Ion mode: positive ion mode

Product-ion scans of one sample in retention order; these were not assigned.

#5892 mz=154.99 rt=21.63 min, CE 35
114.01 100

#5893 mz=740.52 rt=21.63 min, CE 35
598.70 5
599.51 100

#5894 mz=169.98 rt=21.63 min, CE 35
112.04 52
128.17 15
128.98 100
141.92 50
151.10 4
152.10 4
156.01 4

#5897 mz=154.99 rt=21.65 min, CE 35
114.00 100

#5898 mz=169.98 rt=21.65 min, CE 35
112.04 54
128.15 16
128.98 100
141.92 51
151.12 5
152.12 5
156.00 4

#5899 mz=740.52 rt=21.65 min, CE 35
598.80 5
599.53 100

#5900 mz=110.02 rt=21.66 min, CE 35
88.80 9
89.48 100
98.53 8

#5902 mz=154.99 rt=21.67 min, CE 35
113.88 100

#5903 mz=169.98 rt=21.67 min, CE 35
112.06 51
127.38 3
128.21 15
128.99 100
141.93 49
151.08 5
152.10 4
155.99 4

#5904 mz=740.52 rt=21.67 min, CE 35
598.93 4
599.61 100

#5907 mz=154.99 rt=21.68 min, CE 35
113.94 100

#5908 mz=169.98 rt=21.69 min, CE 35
112.06 50
127.94 13
128.97 100
141.92 47
151.10 5
152.08 4
156.03 4

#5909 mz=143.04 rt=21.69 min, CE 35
98.05 8
102.04 100
120.00 6

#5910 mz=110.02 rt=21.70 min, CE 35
88.65 6
89.53 100
98.49 8

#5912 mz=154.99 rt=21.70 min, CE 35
113.88 100

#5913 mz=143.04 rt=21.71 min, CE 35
98.01 8
102.05 100
120.03 6

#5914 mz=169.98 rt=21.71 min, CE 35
112.01 51
128.12 14
128.98 100
141.92 48
151.03 5
152.07 4
155.99 4

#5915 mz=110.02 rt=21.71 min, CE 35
89.50 100
98.54 8

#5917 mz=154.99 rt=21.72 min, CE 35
113.98 100

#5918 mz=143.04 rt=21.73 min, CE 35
98.04 5
101.97 100
119.99 6

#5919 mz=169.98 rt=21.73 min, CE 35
112.02 49
128.17 14
128.95 100
141.89 50
151.03 5
152.09 4
155.94 4

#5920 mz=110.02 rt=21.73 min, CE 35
89.45 100
98.51 8

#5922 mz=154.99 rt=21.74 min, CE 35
113.90 100

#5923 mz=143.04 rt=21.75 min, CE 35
98.03 5
101.94 100
119.98 6

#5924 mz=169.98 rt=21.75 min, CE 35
112.06 49
128.17 13
129.00 100
141.94 48
151.11 5
152.12 4
155.95 4

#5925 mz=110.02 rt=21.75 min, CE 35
88.51 5
89.53 100
98.36 8

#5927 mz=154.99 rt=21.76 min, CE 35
113.88 100

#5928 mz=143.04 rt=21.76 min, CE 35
98.03 4
101.95 100
120.01 6

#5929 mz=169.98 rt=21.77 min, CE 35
112.02 48
128.05 12
128.95 100
141.92 47
151.08 5
152.09 5
155.89 4

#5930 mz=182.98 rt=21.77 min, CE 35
141.95 100
155.03 14

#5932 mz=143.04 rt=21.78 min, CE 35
98.01 4
101.99 100
119.99 7

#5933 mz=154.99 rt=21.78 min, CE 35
113.87 100
137.06 3

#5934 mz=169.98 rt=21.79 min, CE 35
112.03 46
128.17 14
128.97 100
141.93 46
151.13 5
152.09 4
156.00 4

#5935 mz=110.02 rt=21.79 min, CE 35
88.38 3
89.55 100
98.49 9

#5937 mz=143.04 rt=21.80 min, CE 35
97.92 4
101.92 100
119.96 6

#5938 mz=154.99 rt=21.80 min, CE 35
114.00 100

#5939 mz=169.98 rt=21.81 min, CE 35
112.02 47
128.05 11
128.97 100
141.91 48
151.08 5
152.08 4
155.98 3

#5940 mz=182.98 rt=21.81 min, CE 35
141.97 100
154.99 16

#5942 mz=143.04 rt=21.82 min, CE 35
98.05 3
102.01 100
119.96 6

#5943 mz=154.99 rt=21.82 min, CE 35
113.97 100

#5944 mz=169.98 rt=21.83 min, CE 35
112.03 49
128.13 13
128.99 100
141.38 6
142.00 42
151.08 5
152.08 4
155.93 4

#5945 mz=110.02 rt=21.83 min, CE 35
88.67 5
89.53 100
98.51 9

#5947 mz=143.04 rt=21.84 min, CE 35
102.03 100
119.98 7

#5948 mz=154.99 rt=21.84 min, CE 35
113.94 100

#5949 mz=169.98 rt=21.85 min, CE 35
112.04 47
127.91 12
128.96 100
141.95 46
151.10 5
152.09 4
155.99 4

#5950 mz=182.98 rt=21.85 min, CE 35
141.86 100
155.03 17

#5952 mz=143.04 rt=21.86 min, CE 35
97.92 3
101.95 100
119.99 7

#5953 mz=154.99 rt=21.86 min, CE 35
114.01 100
127.02 3
137.08 3

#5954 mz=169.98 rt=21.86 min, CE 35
112.03 53
128.18 15
128.96 100
141.91 50
151.07 6
152.07 5
155.97 4

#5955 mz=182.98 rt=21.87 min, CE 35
141.95 100
155.00 18

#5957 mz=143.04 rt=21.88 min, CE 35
97.91 4
102.07 100
119.98 7
